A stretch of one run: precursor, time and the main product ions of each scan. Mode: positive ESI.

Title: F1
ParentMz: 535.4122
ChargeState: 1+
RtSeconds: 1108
x: [108.918,457.727,65.893,73.088,227.218]
y: [100.0,96.5,89.1,87.2,81.6]

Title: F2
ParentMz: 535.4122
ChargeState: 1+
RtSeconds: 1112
x: [71.568,97.703,97.709,71.481,265.968,50.801,74.990,78.003,74.808,61.326,51.164]
y: [100.0,13.4,10.2,6.5,6.2,6.0,5.8,5.8,5.7,5.6,5.1]

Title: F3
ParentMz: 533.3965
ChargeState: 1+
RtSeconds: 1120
x: [57.071,286.344,246.869,55.897,71.981]
y: [100.0,85.5,75.9,75.5,64.7]

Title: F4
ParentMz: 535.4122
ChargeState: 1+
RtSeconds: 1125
x: [383.786,182.925,321.017,243.757,55.075]
y: [100.0,97.9,96.8,85.9,84.8]

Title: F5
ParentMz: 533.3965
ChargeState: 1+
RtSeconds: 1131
x: [57.071,340.894,144.887,201.866,50.072]
y: [100.0,86.1,85.3,80.4,68.7]

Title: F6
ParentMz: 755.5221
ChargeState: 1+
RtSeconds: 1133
x: [184.073,86.097,185.077,125.000,186.078,60.082,87.100,104.107,71.074,126.003,98.985,127.004,228.123]
y: [100.0,29.5,26.6,17.0,10.6,6.6,6.2,3.8,2.0,1.8,1.8,1.8,1.2]

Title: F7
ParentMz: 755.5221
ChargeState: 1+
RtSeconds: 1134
x: [184.073,86.097,185.077,125.000,186.078,60.082,87.100,104.107,71.074,126.003,98.984,127.004]
y: [100.0,30.9,23.8,17.3,10.2,7.0,5.8,3.7,2.2,1.7,1.6,1.4]

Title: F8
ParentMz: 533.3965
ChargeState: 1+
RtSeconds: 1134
x: [57.071,349.406,497.329,143.053,247.276,258.175]
y: [100.0,86.3,77.1,73.0,66.0,65.0]

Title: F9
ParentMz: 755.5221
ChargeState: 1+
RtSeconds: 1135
x: [184.073,86.097,185.077,125.000,186.078,60.082,87.100,104.107,71.074,126.003,98.985,127.004]
y: [100.0,29.4,25.1,18.0,10.1,6.6,6.4,3.0,2.1,1.6,1.5,1.4]

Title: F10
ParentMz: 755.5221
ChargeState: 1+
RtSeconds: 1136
x: [184.073,86.097,185.077,125.000,186.078,60.082,87.100,104.107,71.074,98.985,126.003,127.004,61.085]
y: [100.0,28.8,24.2,17.7,11.7,7.1,6.5,3.1,2.2,1.7,1.6,1.5,1.1]

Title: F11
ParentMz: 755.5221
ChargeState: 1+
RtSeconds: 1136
x: [184.073,86.097,185.077,125.000,186.078,60.082,87.100,104.107,71.074,126.003,98.985,127.004]
y: [100.0,30.0,24.4,17.9,11.5,6.6,6.6,2.8,2.2,1.8,1.6,1.2]

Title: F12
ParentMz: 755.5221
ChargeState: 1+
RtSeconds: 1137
x: [184.073,86.097,185.077,125.000,186.078,60.082,87.100,104.107,71.074,127.004,126.003,98.985]
y: [100.0,28.4,24.3,16.1,10.7,6.6,6.5,2.4,2.1,1.6,1.6,1.5]

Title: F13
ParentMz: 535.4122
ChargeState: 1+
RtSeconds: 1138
x: [65.071,334.107,290.979,462.200,71.101,353.016]
y: [100.0,97.5,93.5,87.2,85.2,77.8]

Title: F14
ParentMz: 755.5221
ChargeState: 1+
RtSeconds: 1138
x: [184.073,86.097,185.077,125.000,186.078,60.082,87.100,104.107,71.074,126.003,98.985,127.004]
y: [100.0,29.2,25.1,18.0,10.6,6.9,6.2,2.6,2.1,1.7,1.4,1.3]

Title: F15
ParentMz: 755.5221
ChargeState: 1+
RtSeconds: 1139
x: [184.073,86.097,185.077,125.000,186.078,60.082,87.100,104.107,71.074,126.003,98.985,127.004]
y: [100.0,29.2,25.6,17.5,11.2,6.5,6.1,2.6,2.2,1.9,1.7,1.5]

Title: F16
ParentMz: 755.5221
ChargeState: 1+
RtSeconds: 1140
x: [184.073,86.097,185.077,125.000,186.078,60.082,87.100,104.107,71.074,98.985,127.004,126.003]
y: [100.0,30.0,24.9,17.8,11.9,7.1,6.7,3.3,2.0,1.8,1.5,1.4]

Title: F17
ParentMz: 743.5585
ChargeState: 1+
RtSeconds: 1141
x: [184.073,86.097,125.000,60.082,228.204,185.076,81.070,228.224,695.753,57.071,69.071,479.553,71.074,577.885,65.010,95.086,52.933,71.086]
y: [100.0,32.5,19.3,9.1,6.2,5.0,4.3,3.9,3.8,3.7,3.6,3.6,3.6,3.5,3.5,3.4,3.1,2.9]

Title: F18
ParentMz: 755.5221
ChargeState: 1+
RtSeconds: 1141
x: [184.073,86.097,185.077,125.000,186.078,60.082,87.100,104.107,71.074,98.985,126.003,127.004]
y: [100.0,28.9,25.5,17.6,10.2,7.7,6.7,2.8,2.1,1.9,1.7,1.6]

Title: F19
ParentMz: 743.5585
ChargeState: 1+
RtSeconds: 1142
x: [184.073,86.097,125.000,60.082,228.211,185.077,71.074,95.086,81.071,442.873,54.970,146.981,97.101,367.120,258.957,282.245,168.986]
y: [100.0,30.6,15.0,5.9,5.5,4.1,3.7,3.3,3.2,2.7,2.7,2.6,2.5,2.4,2.4,2.3,2.3]

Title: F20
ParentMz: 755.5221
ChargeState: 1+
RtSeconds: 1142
x: [184.073,86.097,185.077,125.000,186.078,60.082,87.100,104.107,71.074,127.004,98.984,126.003]
y: [100.0,27.2,25.0,17.1,10.2,7.1,6.1,3.5,2.1,1.7,1.5,1.3]

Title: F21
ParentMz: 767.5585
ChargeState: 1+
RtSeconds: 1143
x: [184.073,86.097,125.000,185.077,60.082,104.107,87.100,71.074,98.984]
y: [100.0,30.5,19.2,12.6,7.0,4.5,3.9,2.1,1.7]

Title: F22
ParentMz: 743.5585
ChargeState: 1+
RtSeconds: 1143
x: [184.073,86.097,125.000,228.214,60.082,104.107,81.070,399.683,152.863,607.170,88.887]
y: [100.0,28.4,15.6,3.2,3.0,3.0,2.5,2.3,2.0,2.0,1.9]

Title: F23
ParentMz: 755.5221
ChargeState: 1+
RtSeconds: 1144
x: [184.073,86.097,185.077,125.000,186.077,60.082,87.100,104.107,126.003,71.074,98.985,127.004,61.085]
y: [100.0,28.9,25.6,16.7,10.8,6.4,5.7,4.4,2.0,2.0,1.4,1.3,1.1]

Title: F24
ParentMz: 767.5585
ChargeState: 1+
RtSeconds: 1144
x: [184.073,86.097,125.000,185.077,60.082,104.107,87.100,71.074,98.985]
y: [100.0,31.9,19.3,12.9,6.9,4.1,3.8,2.7,1.6]

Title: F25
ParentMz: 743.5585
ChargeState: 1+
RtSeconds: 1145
x: [184.073,86.097,125.000,60.082,104.108,185.077,71.074,81.071,228.224,475.273,228.206,67.055,643.374,69.070,81.951,95.086,73.885]
y: [100.0,27.7,17.6,5.0,2.9,2.4,2.1,1.7,1.6,1.5,1.5,1.4,1.4,1.3,1.2,1.2,1.2]

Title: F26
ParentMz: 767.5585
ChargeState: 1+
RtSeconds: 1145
x: [184.073,86.097,125.000,185.077,60.082,104.107,87.100,71.074,98.985]
y: [100.0,31.6,18.0,13.5,6.5,4.1,3.7,2.2,1.6]

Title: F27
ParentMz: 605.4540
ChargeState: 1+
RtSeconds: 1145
x: [540.121,115.127,169.013,69.071,104.875,60.052]
y: [100.0,88.2,84.9,83.4,79.2,77.8]

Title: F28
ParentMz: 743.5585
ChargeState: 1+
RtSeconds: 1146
x: [184.073,86.097,125.000,60.082,228.211,71.074,104.107,95.086,98.985,88.040]
y: [100.0,32.4,17.3,7.0,2.3,2.2,2.0,1.5,1.4,1.3]

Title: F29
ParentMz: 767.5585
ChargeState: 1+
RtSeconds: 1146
x: [184.073,86.097,125.000,185.077,60.082,87.100,104.107,71.074,98.985,126.003]
y: [100.0,30.8,19.4,13.7,7.9,3.8,3.5,2.1,1.9,1.2]

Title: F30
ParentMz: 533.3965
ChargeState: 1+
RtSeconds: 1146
x: [176.038,496.664,294.783,260.769]
y: [100.0,89.2,89.0,82.7]

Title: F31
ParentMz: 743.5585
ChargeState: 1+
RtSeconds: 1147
x: [184.073,86.097,125.000,60.082,104.107,185.077,227.199,228.214,71.074]
y: [100.0,27.2,16.5,4.5,3.5,1.8,1.4,1.4,1.4]

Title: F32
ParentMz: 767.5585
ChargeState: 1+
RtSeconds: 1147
x: [184.073,86.097,125.000,185.077,60.082,87.100,104.107,71.074,98.985]
y: [100.0,29.7,17.4,12.9,6.6,3.9,3.4,2.1,1.6]

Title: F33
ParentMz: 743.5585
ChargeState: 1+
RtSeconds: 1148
x: [184.073,86.097,125.000,60.082,104.107,228.215,185.077,407.205,71.074,291.215,512.251,194.181,64.019,476.902,109.007]
y: [100.0,27.7,14.3,6.4,2.7,1.9,1.7,1.6,1.4,1.4,1.1,1.1,1.1,1.1,1.0]

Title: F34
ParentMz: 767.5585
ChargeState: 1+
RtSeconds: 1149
x: [184.073,86.097,125.000,185.077,60.082,104.107,87.100,71.074,98.985]
y: [100.0,30.0,17.6,12.6,6.5,3.6,3.1,2.1,1.8]

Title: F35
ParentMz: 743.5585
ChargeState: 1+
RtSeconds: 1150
x: [184.073,86.097,125.000,60.082,104.107,228.213,622.678,471.533,456.034,175.040,318.738]
y: [100.0,29.2,17.3,4.7,2.8,1.9,1.6,1.4,1.3,1.3,1.2]

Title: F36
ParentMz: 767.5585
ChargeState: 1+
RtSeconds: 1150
x: [184.073,86.097,125.000,185.077,60.082,104.107,87.100,71.074,98.984]
y: [100.0,27.0,16.8,12.1,6.0,3.6,3.5,2.3,1.6]

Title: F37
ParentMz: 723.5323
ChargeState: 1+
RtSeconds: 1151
x: [60.056,495.264,439.203,57.071,327.079,383.141,228.235,496.272,619.280,89.060,442.401,62.045,205.957,60.082,69.094,96.978,58.078,122.101]
y: [100.0,13.5,10.7,10.1,9.8,8.5,7.4,4.8,4.6,4.5,4.2,4.1,4.1,3.8,3.7,3.7,3.6,3.5]

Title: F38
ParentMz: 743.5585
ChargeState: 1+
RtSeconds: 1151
x: [184.073,86.097,125.000,60.082,71.074,228.211,104.107,98.984,95.086,510.875,425.874,69.980,52.996,419.906,228.231,596.215,144.145,51.999]
y: [100.0,29.3,18.9,6.7,2.7,2.6,2.5,1.9,1.9,1.6,1.6,1.5,1.5,1.5,1.4,1.4,1.4,1.3]

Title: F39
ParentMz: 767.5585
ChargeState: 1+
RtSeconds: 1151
x: [184.073,86.097,125.000,185.077,60.082,104.107,87.100,71.074,98.985]
y: [100.0,33.0,18.2,12.2,7.7,4.0,3.4,2.3,1.6]

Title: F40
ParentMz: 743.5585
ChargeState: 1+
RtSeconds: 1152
x: [184.073,86.097,125.000,60.082,71.074,228.219,80.948,104.108,435.106,451.931,703.950,319.797,496.370,135.117,239.240,207.208]
y: [100.0,30.2,17.5,5.3,2.1,1.7,1.7,1.7,1.5,1.5,1.4,1.4,1.3,1.3,1.2,1.2]

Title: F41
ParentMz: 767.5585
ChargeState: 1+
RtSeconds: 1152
x: [184.073,86.097,125.000,185.077,60.082,104.107,87.100,71.074,98.985]
y: [100.0,31.8,19.0,12.0,6.9,4.5,2.8,2.3,1.6]

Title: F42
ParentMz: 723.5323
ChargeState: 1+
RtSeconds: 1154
x: [60.056,495.266,439.205,383.139,60.082,327.076,57.071,551.327,496.269,61.060,59.061,228.224,227.200,61.053,251.280,448.301,384.144,70.060]
y: [100.0,15.1,10.2,8.8,8.3,7.5,4.1,3.7,3.6,3.2,2.4,2.2,2.0,1.6,1.5,1.5,1.5,1.4]

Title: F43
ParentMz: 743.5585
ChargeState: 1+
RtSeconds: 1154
x: [184.073,86.097,125.000,60.082,185.077,104.108,71.074,80.949,98.984,448.436,228.205,272.730]
y: [100.0,26.0,16.4,7.3,5.4,2.1,1.9,1.4,1.3,1.1,1.0,1.0]

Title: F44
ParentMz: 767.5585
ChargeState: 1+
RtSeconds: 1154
x: [184.073,86.097,125.000,185.077,60.082,104.107,87.100,71.074,61.085,98.984,89.060]
y: [100.0,32.9,19.8,12.1,7.8,4.3,3.4,1.7,1.3,1.3,1.2]

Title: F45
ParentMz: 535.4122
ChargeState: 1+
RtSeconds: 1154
x: [167.067,489.912,382.261,330.164,200.153,432.852,51.925,62.086]
y: [100.0,64.3,62.4,60.6,58.7,56.3,54.6,54.5]

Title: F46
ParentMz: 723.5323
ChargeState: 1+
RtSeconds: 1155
x: [60.056,495.266,439.203,60.082,327.078,383.139,57.071,551.326,228.222,496.269,61.060,59.061,61.053,662.483,227.201,327.111,659.618,89.060]
y: [100.0,12.9,10.3,9.1,8.9,8.0,4.9,4.2,3.6,3.3,3.0,2.8,2.5,1.9,1.7,1.7,1.7,1.6]

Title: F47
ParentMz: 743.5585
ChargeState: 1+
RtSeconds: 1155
x: [184.073,86.097,125.000,185.077,60.082,87.100,104.107,71.074,228.214,98.985,126.003,685.436]
y: [100.0,26.9,17.1,9.2,6.4,2.1,2.0,1.8,1.4,1.3,1.0,1.0]

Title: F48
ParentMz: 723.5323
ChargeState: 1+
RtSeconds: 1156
x: [60.056,495.266,439.202,60.082,327.077,383.139,57.071,496.265,551.326,227.200,61.060,228.229,61.054,59.061,255.231,440.208,89.061,211.164]
y: [100.0,13.3,12.0,11.9,9.6,8.1,6.6,4.4,4.0,2.7,2.7,2.5,2.4,2.4,2.1,2.0,1.8,1.7]

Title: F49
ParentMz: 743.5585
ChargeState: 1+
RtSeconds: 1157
x: [184.073,86.097,125.000,185.077,60.082,87.100,71.074,104.108,98.985]
y: [100.0,30.1,18.3,10.8,6.0,3.0,2.1,1.7,1.4]

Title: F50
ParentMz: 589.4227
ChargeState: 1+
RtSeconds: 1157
x: [297.752,427.283,331.676,318.807,55.014,282.984,385.290,57.008]
y: [100.0,96.0,87.5,86.0,85.3,78.2,77.7,74.6]

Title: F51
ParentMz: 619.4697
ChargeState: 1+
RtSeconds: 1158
x: [71.546,97.703,97.709,87.751,164.314,97.032,506.323,137.281,156.602,81.824,352.090,51.847,69.187]
y: [100.0,15.7,11.3,7.2,6.7,6.5,6.2,6.1,5.7,5.7,5.7,5.5,5.2]

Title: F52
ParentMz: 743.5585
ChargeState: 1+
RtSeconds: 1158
x: [184.073,86.097,125.000,185.077,60.082,87.100,104.107,71.074,98.985]
y: [100.0,26.8,17.6,13.0,6.4,3.2,2.5,1.9,1.4]

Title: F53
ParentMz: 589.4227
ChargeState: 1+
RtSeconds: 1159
x: [221.078,57.071,81.070,69.071,482.461,522.670,301.054,95.086,586.355,150.809,183.985]
y: [100.0,41.0,40.0,38.6,34.9,34.2,33.4,33.0,33.0,32.9,30.0]

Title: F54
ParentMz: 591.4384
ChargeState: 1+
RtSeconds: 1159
x: [71.086,57.071,159.037,156.066,95.086,65.034]
y: [100.0,88.7,82.4,75.5,75.3,66.6]

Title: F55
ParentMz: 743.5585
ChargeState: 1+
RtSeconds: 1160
x: [184.073,86.097,125.000,185.077,60.082,87.100,98.985,104.107,71.074]
y: [100.0,28.9,18.2,12.4,6.0,3.2,1.8,1.7,1.5]

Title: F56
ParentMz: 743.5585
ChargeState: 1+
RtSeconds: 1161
x: [184.073,86.097,125.000,185.077,60.082,87.100,104.107,71.074,98.985]
y: [100.0,27.6,15.4,12.4,6.5,3.4,2.2,2.0,1.4]

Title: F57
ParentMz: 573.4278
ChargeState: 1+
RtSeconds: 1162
x: [71.086,95.086,81.070,57.071,85.102,67.055,273.299,154.084,73.029,63.889,483.658]
y: [100.0,65.4,55.1,40.2,34.7,34.1,33.7,31.4,31.1,29.9,29.5]

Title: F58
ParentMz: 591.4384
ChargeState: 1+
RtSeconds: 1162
x: [405.939,221.849,72.920,285.763,272.159]
y: [100.0,98.9,85.7,79.1,77.3]

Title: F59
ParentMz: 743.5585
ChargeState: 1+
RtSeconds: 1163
x: [184.073,86.097,125.000,185.077,60.082,87.100,104.107,71.074,98.984,126.003]
y: [100.0,27.4,17.6,13.0,5.6,3.4,2.2,2.0,1.9,1.0]

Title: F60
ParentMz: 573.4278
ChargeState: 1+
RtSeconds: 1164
x: [71.086,81.070,95.086,67.055,495.747,57.071,210.894]
y: [100.0,65.0,61.9,50.7,48.8,47.6,38.3]

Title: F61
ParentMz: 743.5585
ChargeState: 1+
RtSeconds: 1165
x: [184.073,86.097,125.000,185.077,60.082,87.100,71.074,98.985,104.107]
y: [100.0,27.7,17.6,12.6,6.1,3.2,2.2,1.7,1.7]

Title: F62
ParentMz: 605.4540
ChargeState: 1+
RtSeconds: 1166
x: [50.032,57.071,365.334,69.071,326.935,295.172,135.917,560.665,159.800,278.298,95.086,106.995,318.264,104.988,257.765]
y: [100.0,96.5,95.4,93.1,92.4,89.4,88.4,86.2,85.9,82.1,80.1,79.1,79.0,77.2,76.4]

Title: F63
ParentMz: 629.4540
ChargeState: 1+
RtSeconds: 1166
x: [107.140,496.694,91.933,173.814,78.009]
y: [100.0,93.7,90.4,89.9,86.1]

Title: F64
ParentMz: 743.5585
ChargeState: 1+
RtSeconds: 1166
x: [184.073,86.097,125.000,185.077,60.082,87.100,104.107,71.074,98.985]
y: [100.0,25.8,16.3,12.5,5.6,3.3,1.7,1.4,1.1]

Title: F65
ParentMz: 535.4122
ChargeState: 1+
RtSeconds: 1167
x: [167.068,95.086,124.155,55.055,118.084,196.175]
y: [100.0,21.7,19.5,18.8,16.3,15.8]

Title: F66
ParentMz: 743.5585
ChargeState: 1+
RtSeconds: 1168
x: [184.073,86.097,125.000,185.077,60.082,87.100,71.074,104.107,98.985,228.232]
y: [100.0,30.2,18.5,13.2,5.4,3.7,2.4,2.3,1.7,1.5]

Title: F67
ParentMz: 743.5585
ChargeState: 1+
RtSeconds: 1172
x: [184.073,86.097,125.000,185.076,60.082,87.100,71.074,228.239,357.207,104.107,95.086,57.071,247.254,467.562,143.122,53.914,111.848,155.184]
y: [100.0,27.4,15.9,11.7,4.9,3.7,2.5,2.1,2.0,1.9,1.8,1.6,1.6,1.5,1.3,1.3,1.3,1.3]

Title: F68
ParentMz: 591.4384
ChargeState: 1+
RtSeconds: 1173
x: [57.071,81.071,95.086,109.102,69.071,67.055,83.086,55.055,71.086,97.102,261.856,274.244,402.225]
y: [100.0,96.9,96.7,84.5,82.4,78.9,70.1,60.7,50.2,50.1,36.7,36.0,34.0]

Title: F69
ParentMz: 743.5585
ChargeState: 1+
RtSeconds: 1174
x: [184.073,86.097,185.077,125.000,60.082,228.256,87.100,104.107,648.683,491.499,133.102,121.847]
y: [100.0,26.8,14.4,12.4,4.3,4.3,3.0,2.4,2.2,2.1,1.9,1.7]

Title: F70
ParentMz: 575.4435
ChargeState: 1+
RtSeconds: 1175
x: [81.071,95.086,457.389,107.086,59.070,90.014,55.055]
y: [100.0,76.6,68.8,63.7,57.6,55.5,51.9]

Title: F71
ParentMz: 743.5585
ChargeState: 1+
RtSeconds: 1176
x: [184.073,86.097,125.000,185.077,228.252,60.082,114.904,357.238,396.285,69.072,87.100,143.130]
y: [100.0,23.9,19.5,8.7,6.5,5.2,3.4,2.8,2.6,2.6,2.5,2.4]

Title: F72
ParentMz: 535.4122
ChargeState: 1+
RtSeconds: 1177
x: [55.019,91.002,57.071,59.007]
y: [100.0,45.2,31.0,26.9]

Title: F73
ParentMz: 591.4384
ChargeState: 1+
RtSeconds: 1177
x: [69.071,95.086,81.071,55.055,57.071,67.055,83.086,315.717,355.307,252.205,93.994]
y: [100.0,97.5,94.5,67.5,67.3,49.6,48.3,36.0,34.3,30.8,29.2]

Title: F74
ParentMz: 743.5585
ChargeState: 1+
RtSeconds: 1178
x: [184.073,86.097,125.000,185.076,60.082,228.050,357.201,597.028,78.897]
y: [100.0,32.9,18.8,8.8,6.5,4.8,4.4,3.6,3.1]

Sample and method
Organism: Homo sapiens
Mass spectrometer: Q Exactive Plus
Study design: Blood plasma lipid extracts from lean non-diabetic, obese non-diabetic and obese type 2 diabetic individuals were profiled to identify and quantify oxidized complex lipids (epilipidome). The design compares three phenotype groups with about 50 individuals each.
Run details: extract: MTBE/methanol; material: blood plasma
Title: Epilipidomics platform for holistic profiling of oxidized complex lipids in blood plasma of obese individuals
